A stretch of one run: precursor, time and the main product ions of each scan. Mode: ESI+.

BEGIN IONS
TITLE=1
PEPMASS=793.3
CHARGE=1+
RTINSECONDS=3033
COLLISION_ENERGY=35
299.2 57
431.0 54
459.8 39
464.3 72
560.3 45
569.4 47
585.3 115
587.3 525
613.2 676
626.2 79
630.6 327
631.3 999
687.9 38
725.3 122
731.2 135
749.1 449
754.1 156
757.4 94
761.4 45
765.5 37
774.5 212
775.3 483
END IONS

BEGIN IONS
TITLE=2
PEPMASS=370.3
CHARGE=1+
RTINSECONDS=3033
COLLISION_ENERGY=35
171.0 16
257.1 22
275.2 153
290.2 43
292.2 999
293.1 19
310.1 12
334.3 26
352.2 739
END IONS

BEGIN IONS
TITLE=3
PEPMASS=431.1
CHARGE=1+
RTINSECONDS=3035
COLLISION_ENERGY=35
165.1 148
210.9 147
228.1 185
291.3 140
295.0 135
321.1 204
346.4 197
347.1 154
360.7 137
366.9 212
371.1 142
378.5 253
394.7 325
398.3 165
408.8 149
412.3 880
413.3 999
413.9 353
418.4 290
421.7 580
422.5 147
430.9 189
END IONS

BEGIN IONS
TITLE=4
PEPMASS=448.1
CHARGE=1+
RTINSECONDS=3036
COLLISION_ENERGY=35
134.0 13
248.8 62
266.0 60
284.1 38
301.2 23
325.4 14
332.5 131
333.1 175
350.5 36
368.0 999
399.7 15
402.2 66
404.5 12
430.1 60
END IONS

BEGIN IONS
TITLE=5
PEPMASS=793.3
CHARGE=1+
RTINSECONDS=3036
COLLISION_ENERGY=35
329.3 34
586.1 31
587.1 292
587.8 40
597.2 23
613.1 305
631.1 999
642.4 26
694.8 57
697.7 28
728.7 31
736.1 37
739.3 155
748.2 26
749.2 289
754.3 55
757.2 83
774.0 70
775.1 425
778.1 30
780.4 29
781.0 22
END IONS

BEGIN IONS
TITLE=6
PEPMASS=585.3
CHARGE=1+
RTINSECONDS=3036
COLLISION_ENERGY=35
420.3 37
432.3 24
462.2 194
464.2 999
END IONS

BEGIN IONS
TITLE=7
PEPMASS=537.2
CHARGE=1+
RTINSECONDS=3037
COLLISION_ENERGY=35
191.1 94
197.1 79
219.3 116
284.9 94
289.1 106
310.6 91
314.9 140
353.1 76
391.2 128
417.3 317
423.6 89
438.8 613
439.4 83
440.8 88
457.0 999
465.7 83
500.6 225
501.4 89
518.2 116
519.3 357
520.3 224
527.9 248
END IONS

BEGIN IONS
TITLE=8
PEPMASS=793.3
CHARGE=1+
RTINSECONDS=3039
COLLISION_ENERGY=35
464.4 70
559.2 60
569.2 73
586.2 61
587.3 644
612.7 63
613.3 320
626.2 69
631.1 999
649.0 53
652.0 63
682.5 48
728.8 87
730.8 58
749.0 444
753.3 54
757.4 251
768.6 51
774.5 188
775.4 524
778.4 89
780.9 57
END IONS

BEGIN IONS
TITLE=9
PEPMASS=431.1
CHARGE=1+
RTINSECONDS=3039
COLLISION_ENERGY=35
144.9 80
184.6 78
229.0 101
275.1 700
293.2 279
296.6 136
314.3 76
315.2 343
340.3 100
350.7 81
351.3 103
368.4 76
369.2 129
373.5 84
386.5 77
393.6 118
395.3 74
396.2 122
413.2 342
414.2 999
415.4 310
422.6 190
END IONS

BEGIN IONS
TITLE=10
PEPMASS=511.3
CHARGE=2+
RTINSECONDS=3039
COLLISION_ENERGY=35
204.1 88
214.3 19
220.0 44
275.3 171
291.2 375
349.2 77
350.4 20
429.6 20
438.1 30
462.4 65
466.5 35
467.5 48
469.1 37
470.1 106
481.4 22
486.1 40
487.3 23
488.2 55
493.3 999
494.1 91
502.0 57
744.8 17
END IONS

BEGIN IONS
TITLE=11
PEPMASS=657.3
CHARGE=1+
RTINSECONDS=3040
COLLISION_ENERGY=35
203.0 140
204.1 351
205.1 121
219.2 198
220.1 299
275.1 845
276.2 197
291.1 500
292.2 157
437.1 136
438.3 183
454.3 77
455.4 82
477.4 68
493.3 525
494.3 522
495.3 557
496.4 331
511.2 999
512.4 726
640.4 469
641.4 219
END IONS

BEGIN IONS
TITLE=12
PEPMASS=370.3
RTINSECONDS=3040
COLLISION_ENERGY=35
124.9 13
171.0 60
207.2 29
208.1 41
257.2 23
275.3 244
290.0 196
292.2 999
293.1 39
310.1 13
312.1 12
334.2 35
352.2 868
361.7 10
END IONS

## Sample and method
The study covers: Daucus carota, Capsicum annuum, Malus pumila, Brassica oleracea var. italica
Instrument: LTQ-FT (Thermo Fisher Scientific)
Sample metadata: organism: Brassica oleracea var. italica; tissue: stalk and floret; isolate: KDRI2022_SE62_KP002
Project: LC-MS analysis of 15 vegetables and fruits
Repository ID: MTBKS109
